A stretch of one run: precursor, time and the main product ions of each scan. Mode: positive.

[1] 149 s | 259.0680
# Ion m/z,INTENSITY %
234.953,100
137.060,52
252.961,28
248.941,19
216.941,17
153.054,14
185.081,13
110.976,12
235.949,11
165.094,10
169.052,10
98.977,9
236.950,9
230.931,9
154.064,8
105.071,8
95.086,7
146.996,7
84.960,7
138.063,7
143.002,7
198.933,7

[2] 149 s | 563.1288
# Ion m/z,INTENSITY %
251.127,100
517.124,21
337.105,17
403.094,15
283.153,9
535.134,9
252.130,9
219.018,6
237.027,6
313.060,6
518.124,6
158.999,6
445.106,5
351.057,5
301.062,4
203.023,4
385.081,3
283.117,3
177.007,3
185.014,3
201.008,3
563.132,2

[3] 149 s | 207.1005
# Ion m/z,INTENSITY %
174.986,100
156.975,28
84.959,27
105.033,22
184.971,20
197.011,13
116.996,12
98.986,11
138.964,11
176.982,11
179.036,8
95.047,7
102.968,7
161.050,7
135.013,7
161.007,7
120.952,6
162.997,6
179.003,6
163.031,6
91.054,6
122.969,5

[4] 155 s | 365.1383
# Ion m/z,INTENSITY %
363.162,100
365.138,54
305.158,43
243.054,14
307.044,12
347.172,11
353.055,9
335.045,9
261.065,8
306.167,8
217.071,7
225.048,7
303.110,6
215.053,6
195.101,6
207.055,5
266.039,5
224.094,5
243.100,5
203.062,5
181.051,5
146.062,5

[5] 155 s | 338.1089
# Ion m/z,INTENSITY %
338.110,100
243.058,55
266.034,34
294.919,31
217.076,30
146.059,27
312.928,25
183.078,24
167.069,23
261.069,21
248.023,18
225.036,17
213.081,15
229.072,15
177.048,14
193.087,14
199.065,14
205.078,14
218.080,14
296.913,13
247.077,13
286.052,13

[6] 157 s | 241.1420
# Ion m/z,INTENSITY %
241.141,100
217.077,57
126.055,41
199.065,32
181.053,14
225.045,14
203.061,12
98.976,12
215.060,10
105.033,10
233.071,9
151.076,8
135.082,8
127.064,8
207.034,7
189.043,7
109.065,7
153.024,7
105.069,7
201.044,7
127.007,7
112.990,7

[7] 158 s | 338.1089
# Ion m/z,INTENSITY %
338.110,100
217.074,36
261.069,34
243.056,27
266.033,27
294.918,20
199.067,16
267.049,15
312.932,14
313.930,13
204.044,13
181.054,13
258.965,13
123.083,12
273.067,10
152.060,10
229.076,10

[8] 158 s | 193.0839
# Ion m/z,INTENSITY %
146.061,100
128.050,53
179.071,40
135.045,21
107.048,14
132.045,12
147.061,11
91.055,10
56.965,8
187.031,7
129.027,7
136.048,6
185.050,6
141.023,6
122.013,6
153.022,6
149.012,5
177.011,5

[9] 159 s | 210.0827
# Ion m/z,INTENSITY %
174.985,100
105.034,28
184.971,28
156.975,26
84.959,22
138.965,21
151.064,18
158.992,11
149.061,9
176.983,9
208.136,9
198.055,9
122.969,9
133.978,9
142.986,8
95.047,7
197.053,7
108.046,7
109.065,6
185.970,6
77.040,6
102.969,6

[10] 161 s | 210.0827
# Ion m/z,INTENSITY %
174.986,100
184.972,30
156.974,30
105.032,20
138.963,19
142.984,13
84.958,10
176.980,10
187.027,10
189.047,9
169.057,8
197.014,8
77.039,7
208.138,7
158.984,7
98.980,7
149.060,6
133.972,6
180.046,6
151.064,6
185.968,6
102.968,6

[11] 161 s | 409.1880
# Ion m/z,INTENSITY %
409.191,100
391.195,54
407.189,34
392.196,11
347.166,4
124.039,4
237.111,4
261.063,3
209.081,3
233.071,2
370.884,2
95.052,2
388.895,2
215.062,2
391.116,2
251.085,2
320.903,2
268.082,2
345.190,2
245.049,2
336.912,2
199.065,2

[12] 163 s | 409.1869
# Ion m/z,INTENSITY %
409.188,100
391.195,36
407.189,23
392.196,5
268.082,5
124.039,4
123.081,3
237.078,3
393.202,3
105.034,2
109.028,2
219.087,2
225.112,2
347.166,2
245.078,2
163.112,2
370.886,2
261.073,2
237.034,2
237.110,2
368.885,2
106.028,2

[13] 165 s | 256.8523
# Ion m/z,INTENSITY %
234.952,100
102.092,74
202.110,53
123.117,47
252.963,31
145.051,28
216.941,21
215.060,20
198.933,15
235.952,14
84.960,13
81.069,13
103.095,12
233.070,12
254.962,12
181.051,9
189.044,9
217.077,9
98.977,9
236.949,9
95.050,9
195.101,9

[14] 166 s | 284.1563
# Ion m/z,INTENSITY %
265.143,100
284.156,31
233.072,19
266.146,18
282.139,14
215.061,9
167.071,9
215.023,7
234.953,6
173.049,5
207.053,5
197.015,5
197.048,5
151.040,4
247.135,4
227.060,4
244.937,4
153.023,4
163.074,4
93.067,4
135.047,4
98.975,3

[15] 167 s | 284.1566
# Ion m/z,INTENSITY %
265.142,100
284.157,38
266.146,22
282.139,17
233.071,13
215.060,13
167.072,13
84.959,8
247.131,6
195.057,6
197.051,6
244.939,6
107.049,6
163.075,5
227.056,4
199.028,4
234.955,4
217.073,4
135.082,4
180.082,3
123.043,3
215.022,3

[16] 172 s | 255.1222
# Ion m/z,INTENSITY %
234.953,100
252.964,34
198.930,16
216.939,16
233.071,14
235.952,13
145.049,9
175.035,9
223.028,9
253.145,9
197.048,8
215.060,8
227.060,8
153.021,8
197.014,8
98.986,7
255.121,7
167.041,7
209.060,7
174.987,7
231.051,7
107.088,6

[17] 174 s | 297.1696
# Ion m/z,INTENSITY %
297.170,100
181.053,14
258.964,12
295.153,12
215.026,11
295.118,9
193.047,7
102.091,6
202.108,6
98.976,6
219.021,6
276.973,6
237.028,6
123.119,6
189.046,5
279.163,5
257.067,4
209.040,4
105.035,4
137.058,4
281.142,4
203.073,4

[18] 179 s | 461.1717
# Ion m/z,INTENSITY %
305.092,100
249.066,52
287.082,45
231.055,39
247.087,15
213.044,13
306.095,13
229.075,7
288.086,6
232.059,5
250.070,5
271.117,3
307.097,3
195.033,3
211.066,2
248.090,2
214.049,2
323.102,1
461.174,1
267.080,1
263.083,1
277.103,1

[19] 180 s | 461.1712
# Ion m/z,INTENSITY %
305.093,100
249.066,55
231.055,45
287.082,44
213.044,14
306.096,13
247.087,9
288.085,7
250.070,6
232.059,5
229.078,3
307.096,2
271.114,2
267.076,2
195.032,2
216.125,2
323.104,2
277.108,1
289.085,1
233.070,1
251.087,1
225.110,1

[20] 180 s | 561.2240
# Ion m/z,INTENSITY %
387.135,100
249.066,84
231.055,45
388.138,17
213.045,11
250.070,7
405.145,5
389.143,4
232.059,3
337.107,3
267.076,2
289.061,2
251.069,1
311.149,1
214.049,1

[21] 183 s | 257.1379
# Ion m/z,INTENSITY %
217.076,100
235.087,56
199.066,43
234.955,34
257.137,22
215.060,19
233.072,18
215.026,18
181.053,16
197.013,15
105.036,14
203.062,11
252.965,9
197.049,9
133.101,8
137.098,7
218.077,7
185.053,7
179.001,7
149.014,6
187.065,6
234.074,6

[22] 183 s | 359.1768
# Ion m/z,INTENSITY %
235.087,100
217.076,91
199.065,30
233.072,16
218.080,8
215.061,8
236.091,8
181.055,7
163.077,4
253.096,3
359.173,3
105.034,3
200.069,2
237.087,2
197.050,1
219.079,1
169.055,1
234.074,1

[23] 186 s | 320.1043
# Ion m/z,INTENSITY %
167.072,100
98.976,93
249.114,48
116.987,39
187.075,37
217.077,35
159.081,28
158.998,25
235.087,25
177.008,22
134.997,21
129.071,18
219.104,15
181.087,15
203.070,13
233.073,12
199.065,12
189.089,11
204.080,11
205.085,11
161.097,11
168.074,10

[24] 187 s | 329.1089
# Ion m/z,INTENSITY %
98.976,100
167.072,82
249.114,41
116.986,40
159.081,34
187.077,31
158.998,28
149.061,27
219.103,23
177.008,20
134.997,20
181.052,16
189.092,13
181.088,13
231.102,12
131.087,11
204.077,10
232.028,9
105.034,9
205.085,9
229.040,9
161.097,9

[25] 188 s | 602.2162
# Ion m/z,INTENSITY %
249.114,100
291.122,15
250.117,14
251.126,5
495.159,5
337.109,4
167.072,4
219.102,3
590.196,3
602.215,3
320.104,3
181.051,2
292.126,2
521.189,2
267.124,2
323.150,2
397.131,2
237.115,2
341.195,2
233.120,2
363.130,1
231.102,1

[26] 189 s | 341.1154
# Ion m/z,INTENSITY %
339.181,100
163.077,92
105.033,91
181.050,75
339.145,63
98.976,62
167.069,56
249.115,31
323.189,28
116.985,25
177.011,22
158.999,21
189.093,20
134.996,19
187.078,19
219.106,18
234.089,18
239.073,15
273.099,13
253.077,12
181.087,12
159.083,12

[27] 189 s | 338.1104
# Ion m/z,INTENSITY %
338.113,100
181.051,56
294.917,36
312.931,34
233.071,32
234.086,30
319.151,28
232.075,27
167.071,23
321.175,19
151.041,19
255.093,18
175.079,18
98.974,18
151.078,17
145.051,17
197.087,16
215.060,16
158.996,16
128.988,16
153.057,15
235.086,15

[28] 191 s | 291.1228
# Ion m/z,INTENSITY %
291.122,100
215.025,62
197.014,41
109.102,36
261.104,30
179.003,26
181.050,16
155.110,13
173.122,12
135.082,11
105.033,11
137.063,10
151.039,10
243.094,8
202.111,8
81.069,8
160.994,7
216.028,7
247.090,7
149.058,7
233.037,7
98.975,6

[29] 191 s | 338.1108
# Ion m/z,INTENSITY %
338.115,100
234.086,73
294.920,45
312.931,35
319.156,34
181.053,30
258.968,25
336.150,23
105.034,22
321.163,21
233.074,21
197.016,20
163.099,19
247.087,19
277.030,18
198.999,18
235.091,18
215.025,17
259.013,17
159.037,16
231.059,16
236.098,16

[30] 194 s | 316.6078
# Ion m/z,INTENSITY %
149.061,100
105.034,39
247.087,17
167.072,15
249.114,15
181.052,14
150.065,13
98.976,11
159.082,10
110.976,8
187.076,8
231.094,7
219.102,6
151.042,6
229.077,6
214.016,5
128.986,5
116.987,5
196.006,4
209.048,4
232.026,4
146.997,4

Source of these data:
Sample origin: Homo sapiens
Instrument: impact
Material: Stool
Method: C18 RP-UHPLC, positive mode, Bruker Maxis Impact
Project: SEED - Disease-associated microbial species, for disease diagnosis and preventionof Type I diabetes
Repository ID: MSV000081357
